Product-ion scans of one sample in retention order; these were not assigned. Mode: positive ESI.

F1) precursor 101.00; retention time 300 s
83.0497 / 100; 89.0026 / 13

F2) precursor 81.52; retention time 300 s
79.0185 / 100; 79.0548 / 48

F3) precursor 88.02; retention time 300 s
76.9987 / 31; 85.0074 / 37; 86.0039 / 79; 86.0078 / 30; 88.0222 / 100

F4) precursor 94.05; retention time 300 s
77.0298 / 9; 80.0349 / 100; 80.9455 / 10; 82.0144 / 83; 91.0017 / 13; 92.0001 / 23

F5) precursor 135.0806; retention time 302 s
79.0549 / 46; 89.0605 / 7; 90.9385 / 6; 91.0548 / 12; 93.0705 / 34; 95.0495 / 49;
107.0497 / 93; 107.0859 / 100; 113.0744 / 7; 135.0804 / 94

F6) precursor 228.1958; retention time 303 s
81.0704 / 32; 83.0860 / 42; 93.0704 / 10; 95.0859 / 100; 97.1016 / 27; 109.1015 / 73;
111.0807 / 11; 119.0855 / 17; 133.1010 / 24; 137.0963 / 15; 147.1167 / 14; 151.1482 / 13;
175.1479 / 76; 193.1591 / 21

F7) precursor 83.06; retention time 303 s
80.0351 / 14; 83.0609 / 100

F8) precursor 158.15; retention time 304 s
102.0917 / 23; 106.9921 / 1; 125.0023 / 1; 158.1539 / 100

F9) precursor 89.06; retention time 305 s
77.9994 / 24; 87.0046 / 100

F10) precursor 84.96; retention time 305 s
75.0805 / 1; 84.9603 / 100

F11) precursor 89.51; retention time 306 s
77.9994 / 25; 87.0046 / 100

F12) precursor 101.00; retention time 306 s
83.0497 / 100; 89.0025 / 9

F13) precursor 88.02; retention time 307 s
76.9987 / 18; 85.0076 / 17; 86.0031 / 15; 86.0070 / 65; 88.0221 / 100

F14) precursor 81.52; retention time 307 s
79.0185 / 100; 79.0549 / 47

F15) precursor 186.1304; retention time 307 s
75.0267 / 26; 79.0217 / 8; 84.9601 / 7; 93.0371 / 29; 95.0164 / 12; 127.0938 / 11;
145.1045 / 37; 163.1149 / 100

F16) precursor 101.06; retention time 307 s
83.0497 / 100; 101.0602 / 50

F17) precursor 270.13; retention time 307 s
176.1435 / 35; 184.0526 / 9; 194.0734 / 6; 212.0836 / 55; 252.1149 / 100

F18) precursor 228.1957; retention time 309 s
81.0704 / 31; 83.0861 / 43; 93.0706 / 14; 95.0860 / 100; 97.1016 / 29; 109.1014 / 66;
111.0807 / 11; 119.0856 / 20; 133.1011 / 26; 137.0960 / 12; 147.1168 / 13; 151.1483 / 11;
175.1481 / 73; 193.1586 / 24

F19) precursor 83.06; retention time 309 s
80.0350 / 32; 83.0608 / 100

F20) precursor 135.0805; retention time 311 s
79.0549 / 27; 87.8715 / 8; 89.0604 / 6; 91.0548 / 11; 91.8693 / 7; 93.0702 / 39;
95.0498 / 44; 107.0495 / 87; 107.0858 / 100; 135.0808 / 94

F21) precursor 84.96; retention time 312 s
84.9603 / 100; 85.0291 / 15; 85.0516 / 2; 85.0653 / 13

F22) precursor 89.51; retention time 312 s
75.4966 / 4; 77.9993 / 23; 87.0046 / 100

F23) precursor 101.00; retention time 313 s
83.0497 / 100

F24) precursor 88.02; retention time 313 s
76.9986 / 44; 80.8743 / 20; 86.0036 / 100; 86.0079 / 64; 88.0220 / 94

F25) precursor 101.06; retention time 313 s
83.0497 / 100; 89.0023 / 9; 101.0601 / 51

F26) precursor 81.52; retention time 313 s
79.0185 / 100; 79.0548 / 59

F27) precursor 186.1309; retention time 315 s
75.0267 / 18; 79.0216 / 18; 84.9601 / 5; 93.0372 / 18; 106.8536 / 5; 107.0524 / 6;
130.1229 / 5; 138.0551 / 4; 145.1041 / 26; 163.1148 / 100; 186.1286 / 7

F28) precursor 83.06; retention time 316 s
76.0264 / 5; 80.0350 / 34; 83.0608 / 100

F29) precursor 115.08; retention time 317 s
79.0548 / 5; 87.0445 / 4; 92.0002 / 6; 97.0652 / 100

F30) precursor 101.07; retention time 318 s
83.0497 / 100; 84.0893 / 5; 89.0024 / 4; 101.0714 / 17

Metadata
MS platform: Q Exactive
Study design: A mixture of 137 standard compounds at equimolar concentration was serially diluted tenfold from 10 uM to 100 pM to build a calibration curve. Each dilution series was injected three times on different days under identical conditions.
Dose: 100 pM
Method: Q Exactive
Run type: standard
Material: mixture of 137 standard compounds
Project: 137 Standarts QE No Background
Tags: Calibration Curve, 137 Standards
MassIVE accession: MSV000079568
